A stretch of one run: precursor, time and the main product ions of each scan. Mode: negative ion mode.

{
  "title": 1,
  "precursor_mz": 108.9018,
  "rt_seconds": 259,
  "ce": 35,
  "ions": [[84.379, 100], [58.230, 84]]
}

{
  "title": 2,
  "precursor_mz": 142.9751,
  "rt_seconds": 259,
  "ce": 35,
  "ions": [[59.013, 100]]
}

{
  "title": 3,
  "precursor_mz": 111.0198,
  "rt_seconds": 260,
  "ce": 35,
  "ions": [[111.019, 100], [75.902, 72], [53.016, 69], [75.882, 69]]
}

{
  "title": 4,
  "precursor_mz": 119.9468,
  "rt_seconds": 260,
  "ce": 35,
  "ions": [[59.014, 100], [60.017, 7]]
}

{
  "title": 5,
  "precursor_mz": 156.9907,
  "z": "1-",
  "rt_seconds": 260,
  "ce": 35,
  "ions": [[59.014, 100]]
}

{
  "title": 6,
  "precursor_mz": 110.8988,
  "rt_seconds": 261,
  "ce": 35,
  "ions": [[54.001, 100], [65.252, 91], [54.064, 86], [56.666, 85], [51.690, 82], [60.570, 79], [80.759, 78], [56.283, 76], [52.879, 75]]
}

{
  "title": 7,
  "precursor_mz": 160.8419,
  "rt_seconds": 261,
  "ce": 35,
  "ions": [[160.841, 100], [59.013, 34], [60.017, 19], [92.037, 19], [105.964, 18], [107.065, 17]]
}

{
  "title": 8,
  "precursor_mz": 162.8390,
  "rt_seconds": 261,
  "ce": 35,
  "ions": [[162.839, 100], [61.988, 45], [104.398, 16], [61.601, 16], [106.283, 15], [111.298, 14], [87.952, 14], [110.262, 14]]
}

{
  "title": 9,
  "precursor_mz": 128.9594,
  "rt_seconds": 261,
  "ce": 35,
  "ions": [[75.941, 100], [53.077, 94]]
}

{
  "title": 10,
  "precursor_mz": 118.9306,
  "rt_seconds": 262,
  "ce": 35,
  "ions": [[59.014, 100]]
}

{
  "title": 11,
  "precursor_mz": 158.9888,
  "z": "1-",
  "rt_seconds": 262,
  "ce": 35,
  "ions": [[59.014, 100], [61.018, 5], [60.017, 3]]
}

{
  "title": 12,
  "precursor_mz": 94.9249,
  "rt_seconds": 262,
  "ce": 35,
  "ions": [[68.976, 100], [53.150, 91], [88.428, 88], [57.508, 80], [57.967, 80]]
}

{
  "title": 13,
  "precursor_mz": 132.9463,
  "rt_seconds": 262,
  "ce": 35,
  "ions": [[59.013, 100], [97.032, 27]]
}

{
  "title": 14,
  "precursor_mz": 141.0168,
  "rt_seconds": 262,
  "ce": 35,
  "ions": [[59.014, 100]]
}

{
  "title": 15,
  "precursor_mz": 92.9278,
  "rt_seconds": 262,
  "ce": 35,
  "ions": [[72.888, 100], [50.000, 89], [59.013, 86], [60.999, 85]]
}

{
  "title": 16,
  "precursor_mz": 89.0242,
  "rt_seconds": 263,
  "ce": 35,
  "ions": [[89.024, 100], [67.191, 50], [62.108, 50], [79.333, 49], [68.317, 44], [87.128, 43]]
}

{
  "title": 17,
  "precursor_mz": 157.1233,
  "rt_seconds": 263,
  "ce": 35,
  "ions": [[59.014, 100]]
}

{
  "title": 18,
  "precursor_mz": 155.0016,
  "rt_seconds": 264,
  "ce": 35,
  "ions": [[59.014, 100]]
}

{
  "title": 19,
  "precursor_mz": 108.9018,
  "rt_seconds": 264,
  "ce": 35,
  "ions": [[52.763, 100], [69.478, 92], [51.339, 86], [53.386, 83], [59.806, 82], [57.332, 80], [77.023, 80], [81.116, 75], [59.808, 71]]
}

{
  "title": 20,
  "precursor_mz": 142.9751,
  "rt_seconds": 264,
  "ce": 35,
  "ions": [[59.013, 100]]
}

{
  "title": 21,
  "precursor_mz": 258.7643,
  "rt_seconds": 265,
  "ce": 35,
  "ions": [[108.901, 100], [110.899, 92], [222.842, 17], [142.005, 13], [206.031, 13], [93.903, 12], [91.967, 11], [176.812, 10], [120.913, 10]]
}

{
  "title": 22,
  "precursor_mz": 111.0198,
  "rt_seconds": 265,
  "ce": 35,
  "ions": [[111.019, 100], [57.842, 59], [55.652, 59], [55.955, 59], [51.849, 59], [60.811, 57], [69.007, 55], [75.635, 53], [74.358, 53], [58.386, 49]]
}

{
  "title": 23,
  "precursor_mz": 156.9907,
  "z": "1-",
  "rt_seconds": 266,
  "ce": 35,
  "ions": [[59.014, 100]]
}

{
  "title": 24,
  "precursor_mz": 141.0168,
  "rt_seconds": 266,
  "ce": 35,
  "ions": [[59.013, 100]]
}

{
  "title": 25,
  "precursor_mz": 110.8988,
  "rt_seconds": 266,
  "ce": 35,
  "ions": [[67.804, 100], [51.308, 88], [93.457, 82], [72.694, 80], [88.819, 79], [60.447, 79], [85.455, 78], [52.193, 77], [57.995, 76], [58.435, 74]]
}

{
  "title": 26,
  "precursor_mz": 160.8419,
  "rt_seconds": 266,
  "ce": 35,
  "ions": [[160.842, 100], [59.013, 25], [86.910, 17], [98.101, 13]]
}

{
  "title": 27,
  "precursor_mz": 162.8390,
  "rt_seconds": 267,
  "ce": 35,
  "ions": [[162.838, 100], [61.988, 54], [119.631, 22], [55.213, 19], [143.114, 19], [92.724, 18], [97.221, 18], [86.304, 18], [97.212, 17]]
}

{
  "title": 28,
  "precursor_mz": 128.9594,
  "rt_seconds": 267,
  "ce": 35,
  "ions": [[72.346, 100], [114.426, 94], [66.999, 93], [62.571, 88], [123.450, 83], [68.646, 82]]
}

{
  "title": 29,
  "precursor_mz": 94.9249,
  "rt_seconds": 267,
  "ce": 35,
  "ions": [[69.900, 100], [57.771, 98], [56.204, 92], [86.117, 79]]
}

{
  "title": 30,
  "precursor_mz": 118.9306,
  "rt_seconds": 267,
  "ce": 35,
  "ions": [[59.014, 100]]
}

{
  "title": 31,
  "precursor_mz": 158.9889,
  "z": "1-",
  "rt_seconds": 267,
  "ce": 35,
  "ions": [[59.014, 100], [61.018, 7]]
}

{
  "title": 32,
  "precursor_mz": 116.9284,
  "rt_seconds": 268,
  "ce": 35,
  "ions": [[99.926, 100], [116.928, 72], [59.013, 36], [73.029, 22]]
}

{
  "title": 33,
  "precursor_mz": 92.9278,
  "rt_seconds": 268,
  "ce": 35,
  "ions": [[65.014, 100], [59.013, 75], [86.967, 52], [85.926, 48], [65.998, 43]]
}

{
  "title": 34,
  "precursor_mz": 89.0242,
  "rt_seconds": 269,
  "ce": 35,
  "ions": [[89.024, 100], [68.987, 35], [50.466, 27], [76.414, 27]]
}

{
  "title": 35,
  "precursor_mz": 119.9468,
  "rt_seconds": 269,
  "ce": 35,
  "ions": [[59.014, 100], [60.017, 7]]
}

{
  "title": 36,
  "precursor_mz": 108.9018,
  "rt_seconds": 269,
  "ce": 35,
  "ions": [[77.536, 100], [103.094, 95], [76.519, 86], [53.722, 81]]
}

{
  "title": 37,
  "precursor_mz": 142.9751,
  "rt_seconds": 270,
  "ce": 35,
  "ions": [[59.013, 100]]
}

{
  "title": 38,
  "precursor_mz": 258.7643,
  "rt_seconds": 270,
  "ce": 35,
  "ions": [[108.902, 100], [110.899, 97], [113.792, 17], [78.486, 13], [162.761, 13], [136.538, 12], [55.545, 12], [200.075, 12], [52.758, 11], [171.377, 11]]
}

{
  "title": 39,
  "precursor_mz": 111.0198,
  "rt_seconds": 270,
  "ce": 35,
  "ions": [[111.019, 100], [89.442, 73], [87.649, 73], [71.429, 71], [80.516, 70], [55.897, 69], [79.783, 63], [68.369, 60]]
}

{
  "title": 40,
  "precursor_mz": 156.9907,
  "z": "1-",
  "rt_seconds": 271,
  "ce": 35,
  "ions": [[59.014, 100]]
}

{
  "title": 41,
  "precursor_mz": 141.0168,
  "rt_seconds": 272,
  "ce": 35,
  "ions": [[59.014, 100]]
}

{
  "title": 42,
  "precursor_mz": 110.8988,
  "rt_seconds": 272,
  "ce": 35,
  "ions": [[55.580, 100], [60.227, 97]]
}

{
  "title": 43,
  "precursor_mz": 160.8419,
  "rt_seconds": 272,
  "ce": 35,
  "ions": [[160.841, 100], [59.013, 51], [75.998, 16], [72.985, 16], [70.044, 16]]
}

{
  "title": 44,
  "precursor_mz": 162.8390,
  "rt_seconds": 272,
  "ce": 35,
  "ions": [[162.839, 100], [61.988, 31], [105.019, 20], [81.993, 17], [86.942, 17], [78.018, 15], [59.950, 15], [56.910, 14]]
}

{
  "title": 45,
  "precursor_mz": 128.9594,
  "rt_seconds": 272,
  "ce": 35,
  "ions": [[57.119, 100], [120.397, 95], [75.973, 94], [79.526, 93], [120.730, 91], [85.383, 91], [102.396, 90], [59.435, 88], [121.698, 87], [79.435, 85], [81.542, 84], [79.359, 78]]
}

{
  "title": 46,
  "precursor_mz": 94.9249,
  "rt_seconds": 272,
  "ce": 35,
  "ions": [[91.651, 100], [87.614, 92], [86.521, 82], [69.118, 81], [59.627, 77], [57.656, 77]]
}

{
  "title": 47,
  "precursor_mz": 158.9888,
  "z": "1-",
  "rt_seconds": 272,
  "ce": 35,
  "ions": [[59.013, 100], [61.018, 4]]
}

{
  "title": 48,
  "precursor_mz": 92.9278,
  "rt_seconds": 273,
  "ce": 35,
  "ions": [[65.014, 100], [59.013, 40], [77.992, 37], [71.989, 33]]
}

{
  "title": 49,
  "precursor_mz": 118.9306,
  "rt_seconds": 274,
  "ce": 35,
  "ions": [[59.014, 100]]
}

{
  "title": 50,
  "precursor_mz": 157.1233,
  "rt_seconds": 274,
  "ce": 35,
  "ions": [[59.014, 100]]
}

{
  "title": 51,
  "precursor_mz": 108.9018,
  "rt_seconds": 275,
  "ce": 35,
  "ions": [[108.902, 100], [58.058, 87], [69.999, 87], [81.882, 87], [51.978, 86]]
}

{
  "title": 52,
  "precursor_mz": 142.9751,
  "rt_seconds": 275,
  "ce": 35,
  "ions": [[59.013, 100]]
}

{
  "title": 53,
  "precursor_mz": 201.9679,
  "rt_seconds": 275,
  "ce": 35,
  "ions": [[128.035, 100], [173.543, 26], [132.783, 11], [126.349, 10], [61.616, 9], [122.828, 9], [100.557, 9], [78.260, 9], [127.358, 9], [105.654, 9], [75.763, 9], [60.418, 9], [61.224, 9], [110.122, 8], [108.235, 8]]
}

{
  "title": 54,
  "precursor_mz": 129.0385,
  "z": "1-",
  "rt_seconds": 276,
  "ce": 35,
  "ions": [[129.038, 100], [80.527, 47], [86.716, 45], [94.337, 43]]
}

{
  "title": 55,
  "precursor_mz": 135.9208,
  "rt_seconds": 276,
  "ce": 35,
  "ions": [[61.988, 100], [75.008, 35], [127.172, 20], [65.934, 18], [111.011, 16]]
}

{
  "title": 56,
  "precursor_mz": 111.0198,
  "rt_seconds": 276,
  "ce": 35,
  "ions": [[111.019, 100], [80.891, 80], [58.107, 68], [51.114, 68], [53.540, 66]]
}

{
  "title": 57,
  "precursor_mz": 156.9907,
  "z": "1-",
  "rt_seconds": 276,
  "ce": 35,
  "ions": [[59.014, 100]]
}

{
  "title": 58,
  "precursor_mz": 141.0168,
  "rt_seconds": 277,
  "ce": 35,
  "ions": [[59.013, 100]]
}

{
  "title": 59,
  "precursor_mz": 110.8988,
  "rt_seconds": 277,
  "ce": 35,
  "ions": [[68.939, 100], [76.291, 96], [55.609, 94], [51.839, 88], [69.635, 88], [101.596, 84], [65.201, 77], [65.396, 77], [107.943, 77], [67.824, 75], [68.941, 70]]
}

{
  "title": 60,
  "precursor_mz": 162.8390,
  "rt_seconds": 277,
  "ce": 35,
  "ions": [[162.839, 100], [61.988, 25], [154.004, 14], [97.049, 12], [77.912, 12]]
}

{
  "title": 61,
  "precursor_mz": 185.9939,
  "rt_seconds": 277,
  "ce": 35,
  "ions": [[128.035, 100], [173.543, 78], [110.899, 60], [91.624, 39], [74.409, 37], [127.776, 36], [71.551, 34], [151.171, 34], [72.233, 34], [90.775, 33], [72.555, 32], [118.287, 32]]
}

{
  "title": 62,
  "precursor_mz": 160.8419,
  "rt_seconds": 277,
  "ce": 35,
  "ions": [[160.842, 100], [59.013, 39], [105.807, 23], [94.526, 21], [101.612, 20], [91.766, 20], [123.556, 20], [62.652, 19], [108.256, 18], [73.072, 18]]
}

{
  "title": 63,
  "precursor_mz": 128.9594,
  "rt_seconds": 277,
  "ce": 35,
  "ions": [[114.745, 100], [52.392, 99], [50.232, 99], [69.046, 96], [78.854, 92], [51.096, 91]]
}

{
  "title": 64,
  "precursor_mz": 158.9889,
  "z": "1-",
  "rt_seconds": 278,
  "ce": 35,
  "ions": [[59.013, 100], [61.018, 7]]
}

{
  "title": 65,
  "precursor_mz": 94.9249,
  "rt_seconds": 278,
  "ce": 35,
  "ions": [[53.139, 100], [63.014, 91], [69.067, 83], [50.207, 79], [84.642, 75], [56.106, 73], [58.266, 69], [78.387, 67]]
}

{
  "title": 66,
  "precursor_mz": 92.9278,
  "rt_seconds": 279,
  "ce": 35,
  "ions": [[65.014, 100], [92.927, 74], [52.052, 61], [59.014, 59], [83.006, 57], [55.038, 57]]
}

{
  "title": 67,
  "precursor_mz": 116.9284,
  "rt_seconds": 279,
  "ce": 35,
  "ions": [[73.029, 100], [99.925, 77], [116.928, 66], [59.013, 26], [84.967, 9]]
}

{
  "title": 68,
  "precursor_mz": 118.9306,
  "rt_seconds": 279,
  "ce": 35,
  "ions": [[59.014, 100]]
}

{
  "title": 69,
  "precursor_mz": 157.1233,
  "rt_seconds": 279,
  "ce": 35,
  "ions": [[59.014, 100]]
}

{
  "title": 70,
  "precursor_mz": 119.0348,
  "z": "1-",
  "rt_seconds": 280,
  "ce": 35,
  "ions": [[59.014, 100]]
}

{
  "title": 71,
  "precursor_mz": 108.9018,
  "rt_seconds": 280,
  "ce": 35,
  "ions": [[108.901, 100], [95.052, 51], [104.127, 48], [63.895, 44]]
}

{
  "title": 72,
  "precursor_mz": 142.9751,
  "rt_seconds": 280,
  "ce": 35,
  "ions": [[59.014, 100]]
}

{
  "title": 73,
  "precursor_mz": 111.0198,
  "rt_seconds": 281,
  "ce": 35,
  "ions": [[111.019, 100], [57.349, 57], [86.296, 53], [52.110, 48], [63.961, 47], [61.348, 46], [56.475, 43], [62.568, 42], [62.866, 42]]
}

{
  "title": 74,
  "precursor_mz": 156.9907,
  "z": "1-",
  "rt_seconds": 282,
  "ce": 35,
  "ions": [[59.014, 100]]
}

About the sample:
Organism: Vibrio cholerae
MS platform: Thermo Fusion Orbitrap
Strain: N16961 background
Material: bacterial cells
Method: hilic neg
This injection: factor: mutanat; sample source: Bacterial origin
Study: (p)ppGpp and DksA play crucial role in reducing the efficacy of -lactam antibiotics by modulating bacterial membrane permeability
